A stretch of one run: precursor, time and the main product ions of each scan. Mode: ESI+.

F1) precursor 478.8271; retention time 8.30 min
283.263 : 999; 284.268 : 353; 252.051 : 98; 133.087 : 82
307.116 : 74; 308.222 : 74; 293.878 : 72; 371.812 : 68
134.092 : 67; 142.941 : 67

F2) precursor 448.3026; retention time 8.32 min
283.261 : 999; 284.265 : 71; 259.061 : 48

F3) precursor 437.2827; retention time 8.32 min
283.264 : 999; 284.266 : 153; 437.281 : 130; 133.081 : 80
113.061 : 45; 233.035 : 44; 248.981 : 44; 259.235 : 44

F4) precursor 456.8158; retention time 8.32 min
283.263 : 999; 284.266 : 235; 133.084 : 128; 219.132 : 101
202.036 : 95; 246.918 : 94

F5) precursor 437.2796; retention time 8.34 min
283.265 : 999; 437.283 : 185; 284.267 : 171; 89.062 : 72
225.992 : 69; 87.041 : 67; 259.240 : 60; 285.266 : 55
277.094 : 55; 225.162 : 47

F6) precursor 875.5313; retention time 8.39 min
283.261 : 999; 807.542 : 690; 808.554 : 206; 284.270 : 150
809.542 : 71; 151.150 : 53; 841.476 : 52; 133.086 : 48
592.294 : 42; 397.239 : 42; 839.484 : 42

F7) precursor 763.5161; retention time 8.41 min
763.517 : 999

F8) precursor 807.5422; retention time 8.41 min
807.543 : 999; 283.264 : 7

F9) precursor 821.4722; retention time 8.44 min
763.518 : 999; 764.519 : 256; 765.528 : 101; 807.544 : 72
821.464 : 66; 158.970 : 48

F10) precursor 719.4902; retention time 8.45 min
719.491 : 999

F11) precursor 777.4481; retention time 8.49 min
719.487 : 999; 720.499 : 286; 721.500 : 100; 391.191 : 62
370.886 : 52

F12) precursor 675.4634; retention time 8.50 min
675.464 : 999; 675.949 : 5

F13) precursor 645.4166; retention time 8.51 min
645.420 : 999; 587.406 : 104; 367.281 : 62; 362.148 : 52
149.132 : 51

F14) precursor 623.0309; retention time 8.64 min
623.033 : 999; 540.005 : 768; 283.264 : 436; 477.991 : 367
558.022 : 279; 393.973 : 168; 475.995 : 130; 455.989 : 130
541.012 : 116; 415.973 : 110; 413.977 : 99; 331.953 : 65
353.958 : 60; 290.925 : 55; 457.979 : 52; 351.963 : 48
289.943 : 46; 311.955 : 42

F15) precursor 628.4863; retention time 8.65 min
283.262 : 999; 284.265 : 214

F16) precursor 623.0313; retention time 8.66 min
540.009 : 999; 623.034 : 987; 477.993 : 337; 558.018 : 296
455.991 : 255; 475.998 : 229; 393.972 : 215; 413.979 : 214
415.974 : 194; 331.955 : 166; 283.258 : 125; 541.008 : 85
351.967 : 70; 248.983 : 66; 559.024 : 58; 289.945 : 56
373.968 : 52; 291.935 : 51

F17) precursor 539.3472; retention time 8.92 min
539.346 : 999; 311.294 : 889; 312.301 : 437; 177.111 : 71
176.073 : 60; 537.343 : 59; 299.303 : 55; 273.909 : 54
527.172 : 53; 537.542 : 53; 229.009 : 52; 501.300 : 52

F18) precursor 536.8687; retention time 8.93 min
311.292 : 999; 312.296 : 215; 299.307 : 97; 281.285 : 94
395.230 : 86; 235.160 : 83; 421.242 : 83

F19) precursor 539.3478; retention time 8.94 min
539.349 : 999; 311.294 : 247; 312.300 : 60; 177.114 : 20
188.113 : 16; 350.192 : 14; 258.963 : 14; 296.953 : 13
109.102 : 13; 258.098 : 12; 368.923 : 12; 510.277 : 12
133.084 : 12; 309.272 : 12; 166.086 : 11; 193.049 : 11
537.402 : 11

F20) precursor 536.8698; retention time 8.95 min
311.296 : 999; 312.295 : 304; 133.081 : 137; 200.964 : 125
117.093 : 111; 313.292 : 109; 134.096 : 103; 300.308 : 91
177.114 : 87; 341.195 : 82; 523.669 : 82; 497.351 : 80

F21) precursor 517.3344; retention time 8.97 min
517.334 : 999; 311.294 : 178; 312.299 : 29; 381.292 : 19
177.114 : 18

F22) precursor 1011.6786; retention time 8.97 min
1011.677 : 999; 311.294 : 123; 354.905 : 61; 832.994 : 59
903.797 : 58; 284.906 : 53; 593.101 : 52; 701.908 : 49

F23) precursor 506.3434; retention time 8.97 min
311.295 : 999; 312.297 : 229; 177.111 : 89; 169.198 : 71
439.326 : 59; 379.291 : 57; 217.102 : 52

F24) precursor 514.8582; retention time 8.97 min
311.294 : 999; 312.294 : 208; 313.300 : 141; 267.267 : 114
133.087 : 104; 95.089 : 75; 107.089 : 70; 213.185 : 68
263.120 : 66; 379.275 : 63; 131.072 : 60; 123.115 : 59
186.950 : 57; 399.332 : 55

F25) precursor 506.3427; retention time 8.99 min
311.297 : 999; 312.296 : 377; 177.113 : 86; 123.118 : 72
324.840 : 62; 311.862 : 59; 133.083 : 53; 137.089 : 53
371.170 : 53

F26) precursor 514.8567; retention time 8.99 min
311.293 : 999; 312.299 : 122; 381.305 : 103; 512.352 : 66
378.908 : 62; 131.073 : 62; 177.113 : 50

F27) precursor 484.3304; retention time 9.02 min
311.293 : 999; 109.099 : 149; 177.114 : 87; 184.889 : 78
242.845 : 70; 161.123 : 68; 312.294 : 66; 125.131 : 63
421.231 : 61; 135.114 : 60; 134.090 : 52; 413.249 : 52
158.959 : 48; 299.303 : 48

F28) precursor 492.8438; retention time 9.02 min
311.292 : 999; 312.296 : 200; 177.114 : 150; 144.074 : 111
377.973 : 92; 110.102 : 81; 205.992 : 81; 247.013 : 81
221.211 : 78; 297.276 : 78; 184.952 : 75

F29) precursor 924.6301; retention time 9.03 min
924.633 : 999; 921.999 : 47; 773.853 : 25; 922.230 : 24
922.697 : 22

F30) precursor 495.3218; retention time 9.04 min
495.321 : 999; 311.295 : 295; 312.298 : 69; 133.086 : 50
177.111 : 35; 184.890 : 31; 421.232 : 15

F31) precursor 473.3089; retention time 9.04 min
473.306 : 999; 311.296 : 891; 312.302 : 203; 471.323 : 64
177.109 : 62; 358.266 : 60

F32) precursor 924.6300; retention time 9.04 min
924.629 : 999; 922.010 : 9

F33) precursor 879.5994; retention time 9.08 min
879.601 : 999; 312.296 : 5

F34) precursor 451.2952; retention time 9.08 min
311.296 : 999; 451.295 : 765; 89.058 : 300; 277.103 : 137
312.297 : 129; 381.324 : 114

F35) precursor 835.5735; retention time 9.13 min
835.576 : 999

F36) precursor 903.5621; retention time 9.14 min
311.293 : 999; 835.573 : 743; 836.583 : 474; 312.299 : 181
837.568 : 116; 355.321 : 90; 133.085 : 87; 177.115 : 77
89.057 : 59; 221.136 : 54; 838.451 : 42; 266.163 : 42

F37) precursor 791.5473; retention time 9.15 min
791.549 : 999

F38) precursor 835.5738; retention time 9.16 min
835.575 : 999

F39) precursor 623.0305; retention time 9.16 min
623.031 : 999; 540.007 : 956; 477.992 : 458; 558.016 : 305
393.970 : 251; 475.994 : 208; 455.986 : 169; 413.974 : 129
415.970 : 117; 351.959 : 116; 457.982 : 97; 331.952 : 87
541.003 : 82; 478.979 : 80; 289.940 : 65; 559.017 : 58
292.929 : 52; 245.941 : 44

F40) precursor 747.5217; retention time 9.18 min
747.522 : 999; 312.297 : 5

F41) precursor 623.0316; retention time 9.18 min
623.032 : 999; 540.007 : 805; 477.987 : 295; 558.012 : 229
415.974 : 135; 393.974 : 134; 455.986 : 129; 413.974 : 110
475.994 : 105; 541.012 : 96; 331.953 : 77; 289.941 : 64
395.966 : 61; 351.957 : 57; 602.023 : 57; 329.956 : 52
457.983 : 43; 478.984 : 42

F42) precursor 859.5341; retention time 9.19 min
311.295 : 999; 791.544 : 794; 792.549 : 333; 312.297 : 159
793.555 : 119; 89.058 : 75; 267.269 : 74; 355.316 : 71
149.135 : 62; 133.087 : 59; 310.191 : 55; 380.827 : 53
177.112 : 53; 178.121 : 48; 135.101 : 48

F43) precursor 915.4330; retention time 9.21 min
747.525 : 999; 748.527 : 445; 749.523 : 123; 158.966 : 57
748.479 : 52

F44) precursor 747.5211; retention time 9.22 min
747.522 : 999

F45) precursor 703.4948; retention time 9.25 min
703.496 : 999; 703.993 : 6

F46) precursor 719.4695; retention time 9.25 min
719.471 : 999; 659.473 : 167; 577.511 : 78; 311.298 : 55
579.526 : 45; 216.111 : 42; 406.242 : 41; 237.151 : 38
135.116 : 35; 370.786 : 35

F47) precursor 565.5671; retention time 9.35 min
311.296 : 999; 312.295 : 367; 282.280 : 167; 310.311 : 83
141.082 : 47; 281.296 : 43; 313.299 : 41

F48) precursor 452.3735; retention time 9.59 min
413.267 : 999; 301.140 : 329; 414.271 : 180; 228.123 : 80
189.019 : 77; 210.111 : 68; 171.003 : 46; 182.114 : 43
164.105 : 42; 450.213 : 40

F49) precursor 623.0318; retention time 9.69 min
540.006 : 999; 623.032 : 999; 477.989 : 438; 558.017 : 340
393.970 : 299; 475.995 : 196; 455.988 : 187; 413.978 : 179
415.972 : 177; 331.953 : 145; 541.008 : 136; 351.960 : 92
457.986 : 63; 373.970 : 63; 289.943 : 58; 125.992 : 49
391.969 : 48; 559.010 : 45

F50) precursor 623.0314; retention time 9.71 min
540.005 : 999; 623.033 : 891; 477.988 : 338; 558.015 : 304
393.971 : 209; 475.994 : 207; 455.987 : 169; 413.975 : 159
415.973 : 114; 541.007 : 102; 351.960 : 100; 289.945 : 89
331.956 : 80; 457.985 : 58; 125.994 : 56; 311.950 : 51
290.928 : 45

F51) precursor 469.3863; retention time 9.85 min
469.384 : 999; 467.333 : 139

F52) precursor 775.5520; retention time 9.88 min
775.557 : 999; 195.002 : 166; 157.123 : 71; 239.233 : 70
117.092 : 64; 285.036 : 62; 503.322 : 60; 563.389 : 60
449.244 : 58; 313.214 : 55

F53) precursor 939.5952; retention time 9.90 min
939.597 : 999; 379.161 : 44; 584.381 : 42

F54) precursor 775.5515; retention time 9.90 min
775.548 : 999; 249.111 : 50; 135.089 : 48; 429.085 : 44
322.155 : 43

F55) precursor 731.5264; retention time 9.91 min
731.527 : 999; 194.999 : 115; 173.155 : 75; 340.323 : 43
311.257 : 40

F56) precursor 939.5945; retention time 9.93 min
939.606 : 999; 458.715 : 54; 732.428 : 49

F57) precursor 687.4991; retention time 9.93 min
687.502 : 999; 304.135 : 57; 355.084 : 53; 338.035 : 51

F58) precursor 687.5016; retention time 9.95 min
687.500 : 999; 155.012 : 30; 369.184 : 28; 263.836 : 25
375.204 : 24

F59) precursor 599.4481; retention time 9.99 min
599.444 : 999; 105.071 : 69; 282.281 : 63; 185.152 : 54
191.025 : 53

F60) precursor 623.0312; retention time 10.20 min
540.008 : 999; 623.032 : 877; 477.988 : 419; 558.016 : 316
393.970 : 241; 475.991 : 223; 455.987 : 163; 415.972 : 143
541.010 : 137; 413.976 : 130; 331.954 : 114; 457.983 : 85
351.960 : 72; 353.955 : 61; 289.943 : 61; 478.986 : 48
290.926 : 48; 125.992 : 45

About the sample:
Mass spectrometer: maXis
Time: 0 h
Treatment: Phenalanocholic acid
Setting: bioreactor
Data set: Bile Acid Bioreactor Samples
Tags: Bile Acids
MassIVE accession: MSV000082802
